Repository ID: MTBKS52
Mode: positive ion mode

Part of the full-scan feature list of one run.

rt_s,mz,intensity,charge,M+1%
28,158.961,6.5e1,-,-
35,158.963,6.7e1,-,-
42,254.942,2.1e2,-,-
42,638.881,1.7e2,-,-
42,382.926,1.6e2,-,-
42,639.883,1.5e2,-,-
42,642.869,1.3e2,1,62
42,184.964,1.3e2,-,-
42,384.926,1.1e2,-,-
42,444.828,7.8e1,-,-
42,410.924,6.7e1,-,-
42,269.952,6.2e1,-,-
42,526.898,5.8e1,-,-
42,412.922,5.6e1,-,-
43,223.989,3.9e2,-,-
43,182.962,3.6e2,-,-
43,213.916,2.8e2,-,-
43,112.006,2.8e2,-,-
43,200.973,2.6e2,-,-
43,140.962,2.6e2,-,-
43,413.878,1.7e2,-,-
43,225.987,1.5e2,1,22
43,641.877,1.5e2,-,-
43,114.988,1.5e2,-,-
43,224.993,1.4e2,-,-
43,231.926,1.3e2,-,-
43,669.834,1.3e2,-,-
43,670.831,1.2e2,-,-
43,183.964,1.1e2,-,-
43,299.901,1.1e2,-,-
43,672.833,9.9e1,-,-
43,383.929,9.4e1,-,-
43,414.881,9.1e1,-,-
43,255.944,8.5e1,-,-
43,673.823,7.6e1,-,-
43,256.944,6.3e1,-,-
43,527.876,5.9e1,1,55
43,411.922,5.4e1,-,-
43,644.849,5.3e1,-,-
43,111.009,2.9e2,-,-
43,214.916,9.8e1,-,-
43,112.968,9.7e1,-,-
43,201.975,9.4e1,-,-
43,244.869,6.3e1,-,-
44,128.020,1.2e2,-,-
44,151.036,9.8e1,-,-
45,320.866,4.4e2,-,-
46,510.782,3.6e2,-,-
46,426.822,2.4e2,-,-
46,594.742,1.6e2,-,-
46,678.704,1.6e2,-,-
46,494.808,1.2e2,-,-
46,662.732,1.2e2,-,-
46,764.667,1.0e2,-,-
46,596.739,7.5e1,-,-
46,832.651,6.6e1,-,-
46,748.691,5.7e1,-,-
47,274.872,7.9e2,-,-
47,526.754,6.0e2,1,10
47,442.792,5.3e2,-,-
47,358.835,2.5e2,-,-
47,276.871,2.0e2,-,-
47,846.625,1.3e2,-,-
47,862.601,1.3e2,-,-
47,612.716,1.0e2,-,-
47,830.650,9.6e1,-,-
47,1016.541,9.5e1,-,-
47,848.621,9.1e1,-,-
47,1268.428,7.3e1,-,-
47,360.832,7.3e1,-,-
47,258.900,5.5e1,-,-
47,192.912,5.2e1,-,-
47,292.846,1.0e3,-,-
47,542.729,8.0e2,-,-
47,458.767,7.2e2,-,-
47,460.767,3.2e2,-,-
47,190.913,2.7e2,-,-
47,124.924,2.3e2,-,-
47,444.793,2.0e2,-,-
47,694.678,1.8e2,-,-
47,294.846,1.6e2,-,-
47,868.561,1.2e2,-,-
47,696.674,1.0e2,-,-
47,786.599,1.0e2,-,-
47,512.778,1.0e2,-,-
47,936.561,9.0e1,-,-
47,1188.439,8.8e1,-,-
47,1101.493,5.9e1,-,-
48,290.844,3.0e3,-,-
48,206.880,1.8e3,-,-
48,122.922,1.2e3,-,-
48,208.885,5.9e2,-,-
48,544.729,4.3e2,-,-
48,291.851,1.6e2,-,-
48,778.645,1.5e2,-,-
48,546.728,1.2e2,-,-
48,448.753,1.2e2,-,-
48,718.611,1.1e2,-,-
48,1036.490,1.0e2,-,-
48,952.529,9.2e1,-,-
48,207.893,8.1e1,-,-
48,954.525,7.7e1,-,-
48,1076.476,7.1e1,-,-
48,1068.505,7.1e1,-,-
48,1186.443,5.8e1,-,-
48,210.885,5.8e1,-,-
48,376.806,5.5e1,-,-
49,212.850,4.2e2,-,-
49,214.849,1.1e2,-,-
49,171.017,5.7e2,-,-
49,185.034,4.5e2,-,-
49,222.030,3.0e2,-,-
49,105.110,1.1e2,-,-
49,486.708,6.0e1,-,-
50,147.076,3.2e2,-,-
50,184.073,2.8e2,-,-
50,305.134,1.5e2,-,-
50,133.061,1.2e2,-,-
50,134.048,7.9e1,-,-
51,148.058,5.6e2,1,10
51,130.048,4.1e2,1,11
51,104.070,1.5e2,-,-
51,102.055,1.1e2,-,-
52,215.018,1.7e2,-,-
52,219.028,1.1e2,-,-
52,177.064,9.2e1,-,-
53,203.054,7.5e1,-,-
54,455.114,5.3e2,1,21
54,439.139,8.1e1,-,-
54,138.052,4.5e2,-,-
55,293.061,5.4e2,-,-
55,116.068,4.5e2,-,-
55,263.016,3.8e2,-,-
55,277.090,6.8e1,-,-
56,427.095,6.9e1,-,-
56,365.102,9.1e2,-,-
56,383.078,6.1e2,1,18
56,490.173,1.8e2,-,-
56,1065.308,1.4e2,-,-
56,489.190,1.2e2,-,-
56,783.212,1.1e2,-,-
56,527.155,8.9e1,-,-
56,525.155,8.9e1,-,-
56,725.200,6.6e1,-,-
57,382.078,7.0e2,-,-
57,543.129,4.4e2,1,26
57,335.063,3.5e2,-,-
57,723.192,3.5e2,-,-
57,325.111,3.4e2,1,17
57,276.119,2.5e2,-,-
57,127.038,1.9e2,1,9
57,707.216,1.8e2,1,30
57,325.043,1.7e2,-,-
57,343.125,1.7e2,-,-
57,123.056,1.1e2,-,-
57,576.096,1.1e2,-,-
57,739.150,9.0e1,-,-
57,163.062,7.4e1,-,-
57,1189.431,5.8e1,-,-
57,348.067,7.8e2,-,-
57,484.114,2.4e2,-,-
57,145.050,1.2e2,-,-
57,396.033,1.1e2,1,26
57,275.993,6.1e1,-,-
57,364.069,6.0e1,-,-
58,859.122,5.1e1,-,-
59,247.046,9.2e1,-,-
61,118.086,1.1e2,-,-
74,381.077,6.7e1,-,-
78,118.086,1.6e2,-,-
79,348.066,7.5e2,-,-
79,146.093,7.9e1,-,-
87,150.059,1.2e2,1,7
87,133.033,7.6e1,-,-
89,141.019,6.2e1,-,-
89,169.013,2.4e2,-,-
89,227.016,2.2e2,-,-
89,242.991,1.4e2,-,-
89,449.971,9.3e1,-,-
89,405.983,8.0e1,-,-
89,450.984,6.8e1,-,-
89,125.024,6.8e1,-,-
89,222.065,6.2e1,-,-
90,449.967,7.6e1,-,-
90,322.086,7.0e1,2,35
90,113.022,6.6e1,-,-
90,337.089,1.5e2,2,32
90,322.082,7.9e1,2,31
91,393.980,3.4e2,1,17
91,437.972,2.8e2,-,-
91,438.979,2.5e2,1,18
91,139.002,2.3e2,1,10
91,129.018,2.2e2,-,-
91,215.017,1.7e2,1,15
91,111.009,8.8e1,-,-
91,157.014,5.8e1,-,-
91,230.990,6.1e1,-,-
99,141.960,6.1e1,-,-
104,165.055,2.0e2,1,15
105,123.044,2.3e2,1,12
